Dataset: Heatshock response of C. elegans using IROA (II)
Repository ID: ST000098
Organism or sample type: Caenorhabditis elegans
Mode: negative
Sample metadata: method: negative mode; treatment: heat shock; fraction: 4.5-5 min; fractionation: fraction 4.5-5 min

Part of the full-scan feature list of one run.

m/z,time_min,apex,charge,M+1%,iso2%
230.0329,3.22,1.4e5,-,-,-
276.0381,3.22,9.7e4,-,-,-
229.0295,3.22,7.3e4,-,-,-
275.0349,3.22,7.1e4,-,-,-
226.0195,3.22,5.6e4,-,-,-
253.9404,3.22,4.8e4,-,-,-
272.0249,3.22,4.7e4,-,-,-
249.9629,3.22,4.6e4,-,-,-
107.9318,3.22,3.5e4,-,-,-
228.0263,3.22,3.4e4,-,-,-
255.9381,3.22,2.2e4,-,-,-
152.0290,3.24,6.5e5,1,16,18
155.0391,3.24,6.3e5,-,-,-
219.0128,3.24,1.9e5,-,-,-
224.0296,3.24,1.8e5,-,-,-
171.0270,3.24,1.4e5,-,-,-
146.9651,3.24,1.2e5,-,-,-
282.0367,3.24,8.8e4,-,-,-
107.0536,3.24,6.7e4,-,-,-
280.9829,3.24,5.6e4,-,-,-
220.0162,3.24,5.3e4,-,-,-
248.9236,3.24,4.9e4,-,-,-
223.0262,3.24,4.3e4,-,-,-
232.9972,3.24,4.3e4,-,-,-
250.9214,3.24,3.9e4,-,-,-
159.8933,3.24,3.7e4,-,-,-
112.9921,3.24,3.6e4,-,-,-
292.0169,3.24,3.3e4,-,-,-
268.9527,3.24,3.3e4,-,-,-
248.8990,3.24,2.6e4,-,-,-
164.0348,3.24,2.3e4,-,-,-
130.0869,3.26,3.3e4,-,-,-
550.8624,3.26,3.0e4,-,-,-
226.9173,3.26,2.8e4,-,-,-
128.9592,3.26,2.8e4,-,-,-
343.9048,3.26,2.6e4,-,-,-
158.8926,3.26,2.4e4,-,-,-
231.8940,3.26,2.3e4,-,-,-
116.9471,3.26,2.2e4,-,-,-
187.8882,3.26,2.0e4,-,-,-
